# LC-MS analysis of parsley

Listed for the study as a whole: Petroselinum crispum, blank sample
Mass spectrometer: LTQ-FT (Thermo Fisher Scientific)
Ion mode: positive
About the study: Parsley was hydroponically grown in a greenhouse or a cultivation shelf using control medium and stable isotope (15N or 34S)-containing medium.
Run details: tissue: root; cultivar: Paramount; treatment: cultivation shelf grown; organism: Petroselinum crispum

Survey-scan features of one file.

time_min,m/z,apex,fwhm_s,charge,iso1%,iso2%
86.99,271.0963,3.2e6,30,1,17,-
87.06,203.0337,3.2e6,30,1,13,-
87.06,244.0602,1.4e6,30,1,12,-
87.06,1211.8415,9.5e5,22,1,89,-
87.06,755.4292,7.6e5,22,1,57,-
87.06,1022.7214,6.1e5,22,1,68,-
87.06,762.5469,5.1e5,26,-,-,-
87.06,815.5502,3.3e5,22,-,-,-
87.06,843.0950,2.7e5,35,-,-,-
87.06,964.8257,2.6e5,35,-,-,-
87.06,562.9546,2.5e5,35,-,-,-
87.06,516.9729,2.5e5,31,-,-,-
87.06,1193.8240,2.5e5,26,-,-,-
87.06,962.2445,2.4e5,31,-,-,-
87.06,931.6596,2.3e5,26,-,-,-
87.06,614.7424,2.3e5,31,-,-,-
87.06,785.5243,2.1e5,17,-,-,-
87.06,809.5655,1.9e5,26,-,-,-
87.13,727.5072,1.5e7,26,1,57,16
87.13,969.6739,7.7e6,26,1,74,26
87.13,768.5346,6.8e6,26,1,60,17
87.13,485.3411,5.5e6,31,1,40,7
87.13,745.5179,4.5e6,26,1,54,16
87.13,709.4968,4.0e6,26,1,56,15
87.13,599.3878,3.3e6,26,1,46,12
87.13,544.3783,3.3e6,35,1,44,9
87.13,786.5445,3.1e6,26,1,58,18
87.13,987.6853,2.9e6,26,1,84,27
87.13,526.3677,2.3e6,31,1,44,10
87.13,951.6648,2.0e6,26,1,89,31
87.13,671.4815,1.8e6,26,1,51,18
87.13,841.5541,1.7e6,26,1,63,-
87.13,503.3514,1.6e6,35,1,39,-
87.13,1010.7035,1.4e6,26,1,80,29
87.13,467.3300,1.4e6,35,1,39,-
87.13,284.2006,1.3e6,35,1,25,-
87.13,750.5230,9.4e5,26,1,51,-
87.13,1028.7117,9.1e5,26,1,67,27
87.13,581.3768,8.9e5,26,1,46,22
87.13,617.3989,8.7e5,26,1,41,-
87.13,913.6502,7.8e5,26,1,72,-
87.13,640.4150,7.6e5,26,1,47,-
87.13,712.5076,7.0e5,26,-,-,-
87.13,859.5670,6.7e5,26,1,59,-
87.13,357.2212,6.1e5,31,1,32,-
87.13,823.5457,5.8e5,26,-,-,-
87.13,653.4714,5.7e5,26,1,48,-
87.13,1229.8512,5.2e5,22,-,-,-
87.13,573.3721,4.7e5,31,1,46,-
87.13,763.5382,4.1e5,26,1,36,-
87.13,713.5019,3.7e5,26,-,-,-
87.13,992.6974,3.7e5,17,1,73,-
87.13,470.3420,3.5e5,31,1,34,-
87.13,398.2472,3.5e5,31,1,43,-
87.13,225.1636,3.1e5,31,-,-,-
87.13,804.5542,2.9e5,26,1,52,-
87.13,519.2131,2.7e5,31,-,-,-
87.13,895.6452,2.7e5,22,-,-,-
87.13,1005.7132,2.7e5,26,-,-,-
87.13,691.4857,2.6e5,26,-,-,-
87.13,882.5924,2.5e5,18,-,-,-
87.13,562.0757,2.3e5,26,-,-,-
87.13,629.3978,2.3e5,22,-,-,-
87.13,325.2269,2.3e5,39,-,-,-
87.13,677.0239,2.1e5,31,-,-,-
87.13,429.3151,2.1e5,26,-,-,-
87.13,612.6464,1.9e5,35,-,-,-
87.21,508.3573,4.9e5,26,-,-,-
87.21,689.4935,3.4e5,22,-,-,-
87.21,567.3956,3.0e5,31,-,-,-
87.21,543.3627,3.0e5,26,-,-,-
87.21,266.1900,2.8e5,31,-,-,-
87.21,517.7165,2.7e5,40,-,-,-
87.21,750.2113,1.9e5,26,-,-,-
87.28,374.2325,4.1e5,17,-,-,-
87.35,396.2376,1.3e6,18,1,22,-
87.35,379.2111,9.7e5,22,1,21,-
87.35,621.3779,5.9e5,22,1,40,-
87.35,417.1668,4.2e5,19,-,-,-
87.51,433.2216,4.7e5,29,1,22,-
87.98,401.1952,1.9e6,27,1,26,5
87.98,436.2325,4.8e5,27,1,25,5
87.98,473.2524,2.0e5,23,1,25,-
88.04,419.2058,1.1e6,27,1,26,4
88.04,854.4306,3.4e5,27,1,53,-
88.76,473.2527,2.9e5,28,1,27,-
89.49,496.3394,3.8e6,46,1,26,5
89.49,991.6711,4.4e5,35,1,56,18
90.04,372.2165,2.9e5,26,1,21,-
90.32,522.3547,8.6e5,46,1,28,5
90.56,193.0857,2.4e5,30,-,-,-
90.74,838.4290,1.9e5,27,-,-,-
91.18,617.4306,1.9e5,27,1,41,-
91.53,808.4198,3.9e5,21,1,48,16
91.72,473.2530,4.7e5,32,1,29,-
92.96,473.2530,4.9e5,29,1,30,5
93.12,522.3552,3.2e5,73,1,35,6
94.91,326.2111,7.4e5,24,1,23,-
95.13,391.2628,2.1e5,25,1,27,-
97.27,808.4198,2.2e5,29,1,44,-
